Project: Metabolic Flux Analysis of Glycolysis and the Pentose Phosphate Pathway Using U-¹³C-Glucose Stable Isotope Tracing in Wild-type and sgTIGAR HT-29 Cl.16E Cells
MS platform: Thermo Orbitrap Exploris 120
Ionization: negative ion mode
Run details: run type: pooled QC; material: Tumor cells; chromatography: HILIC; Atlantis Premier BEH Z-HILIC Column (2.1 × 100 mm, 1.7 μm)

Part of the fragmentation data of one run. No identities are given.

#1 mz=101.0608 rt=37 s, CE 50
59.0139;55 101.0609;100

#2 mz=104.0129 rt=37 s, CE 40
50.2032;5 61.9883;82 104.0128;100

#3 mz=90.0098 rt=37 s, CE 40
55.1528;8 71.5787;8 90.0098;100

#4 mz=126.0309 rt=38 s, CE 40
50.0788;26 111.9575;24 126.0312;100

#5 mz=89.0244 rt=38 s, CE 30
50.7269;5 89.0244;100

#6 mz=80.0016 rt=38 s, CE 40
54.4943;2 54.5783;2 80.0016;100

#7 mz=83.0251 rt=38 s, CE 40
57.1870;7 68.0020;7 83.0251;100

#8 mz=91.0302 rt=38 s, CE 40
50.0037;21 81.1012;7 81.3643;7 91.0303;100

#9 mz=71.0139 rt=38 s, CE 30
63.4286;30 71.0140;100

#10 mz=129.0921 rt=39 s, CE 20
61.9884;100 70.9009;28 102.5849;31

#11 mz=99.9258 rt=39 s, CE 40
72.9932;5 95.0770;3 99.9258;100

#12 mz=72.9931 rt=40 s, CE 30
72.9932;7 73.0295;100

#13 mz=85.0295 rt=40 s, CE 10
53.9416;14 57.9935;21 85.0296;100

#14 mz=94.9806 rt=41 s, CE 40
51.9157;8 67.0303;32 68.0143;9 76.9701;100 94.9808;69

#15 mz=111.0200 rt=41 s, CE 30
51.4950;15 55.8324;14 72.8845;14 103.4333;16 111.0203;100

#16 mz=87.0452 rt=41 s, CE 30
50.7728;29 63.3743;24 68.7891;25 87.0453;100

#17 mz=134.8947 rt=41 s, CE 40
66.0098;17 92.0260;2 93.0206;8 99.9259;4 108.0319;8 134.8947;100

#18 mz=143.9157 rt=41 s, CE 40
61.9883;100 99.9258;68 143.9148;12

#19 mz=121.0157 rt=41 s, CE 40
61.9884;4 65.0146;4 84.0233;4 93.0205;5 94.0240;8 121.0157;100

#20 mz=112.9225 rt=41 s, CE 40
68.9958;100 85.0296;2 112.9226;5

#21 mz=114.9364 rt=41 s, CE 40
97.9315;10 114.9350;100

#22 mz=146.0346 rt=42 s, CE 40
61.9884;100 66.0098;36 92.0128;4 117.0205;3 118.0162;7 119.0240;10 146.0364;35

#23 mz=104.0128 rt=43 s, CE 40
50.8248;6 61.9885;15 83.3208;5 104.0127;100

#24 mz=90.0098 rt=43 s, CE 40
64.5999;9 90.0099;100

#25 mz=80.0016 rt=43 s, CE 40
65.9394;2 80.0015;100

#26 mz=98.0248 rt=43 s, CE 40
65.0148;7 75.0418;7 98.0248;100

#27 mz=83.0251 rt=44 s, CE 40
74.9543;7 83.0252;100

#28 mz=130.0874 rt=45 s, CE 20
61.9883;12 130.0873;100

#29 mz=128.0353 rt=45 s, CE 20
50.8898;4 52.3108;4 97.3625;3 128.0354;100

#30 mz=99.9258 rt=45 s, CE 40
54.3974;4 62.1366;4 63.7377;4 66.2500;4 89.3692;4 99.9259;100

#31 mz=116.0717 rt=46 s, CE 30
99.9262;21 116.0715;100

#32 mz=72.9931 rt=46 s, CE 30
72.9932;6 73.0296;100

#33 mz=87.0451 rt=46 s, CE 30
51.7990;27 71.3458;32 73.1131;25 87.0452;100

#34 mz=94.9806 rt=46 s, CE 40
76.9702;100 94.9810;72

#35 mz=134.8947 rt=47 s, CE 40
66.0098;7 90.9212;1 93.0208;2 99.9258;4 108.0313;2 134.8947;100

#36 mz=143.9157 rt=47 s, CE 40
61.9884;100 90.0098;2 99.9258;48 117.0208;3 143.9159;7

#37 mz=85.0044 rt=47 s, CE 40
83.8997;100

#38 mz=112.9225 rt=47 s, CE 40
68.9958;100 112.9226;6

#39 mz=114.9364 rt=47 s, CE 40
71.0138;5 97.9313;12 114.9354;100

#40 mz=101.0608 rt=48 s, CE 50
59.0138;2 101.0609;100

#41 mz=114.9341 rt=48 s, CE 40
51.4729;4 64.2530;5 92.7222;4 97.9317;13 114.9348;100

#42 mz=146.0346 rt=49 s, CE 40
61.9884;100 66.0099;37 92.0128;6 93.0196;3 117.0206;4 118.0160;8 119.0241;12 146.0364;27

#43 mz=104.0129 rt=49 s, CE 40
55.5168;5 61.9885;19 87.7948;5 104.0129;100

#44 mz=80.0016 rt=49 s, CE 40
80.0016;100

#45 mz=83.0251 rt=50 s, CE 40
71.3540;7 73.8776;6 83.0251;100

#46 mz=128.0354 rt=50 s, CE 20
76.4713;4 95.2450;4 115.3711;4 121.6284;4 128.0354;100

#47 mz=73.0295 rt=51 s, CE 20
53.6339;80 56.0032;95 57.9936;100 66.4522;100 68.2266;89

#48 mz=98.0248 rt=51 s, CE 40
98.0247;100

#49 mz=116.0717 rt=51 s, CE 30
99.9261;26 116.0715;100

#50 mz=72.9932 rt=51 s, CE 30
72.9933;6 73.0296;100

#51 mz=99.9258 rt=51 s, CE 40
51.3670;5 52.3681;6 83.7812;5 99.9257;100

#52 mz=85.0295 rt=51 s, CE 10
57.9935;8 85.0296;100

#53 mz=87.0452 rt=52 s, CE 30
54.0313;23 57.7421;24 58.7125;25 87.0454;100

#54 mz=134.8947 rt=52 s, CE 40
55.9825;1 56.0545;1 66.0098;18 68.0143;1 78.0479;1 93.0206;8 99.9258;5 108.0314;10 134.8947;100

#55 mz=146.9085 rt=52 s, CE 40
57.9757;3 61.9884;100 146.9084;2

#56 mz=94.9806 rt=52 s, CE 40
76.9700;100 94.9805;72

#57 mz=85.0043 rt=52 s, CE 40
52.6339;100 57.5679;98

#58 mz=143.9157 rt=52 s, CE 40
61.9884;100 90.0096;2 99.9258;32 117.0211;6 143.9157;5

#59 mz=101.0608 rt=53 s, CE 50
74.1397;5 101.0608;100

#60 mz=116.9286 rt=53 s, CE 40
66.0099;24 74.0249;36 90.0099;100 100.9260;78

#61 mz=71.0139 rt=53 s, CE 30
50.7330;13 51.0788;12 51.2355;14 51.6402;15 51.8138;14 51.8752;13 54.1029;13 55.4268;16 57.3332;13 58.5290;14 59.6130;15 60.2103;15 61.8778;13 63.5277;15 66.1090;13 67.3605;16 71.0137;100

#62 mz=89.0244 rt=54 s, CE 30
62.0172;6 89.0244;100

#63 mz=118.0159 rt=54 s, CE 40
66.0100;9 74.0248;10 90.0099;32 96.9588;4 100.9260;24 102.0016;5 118.0159;100
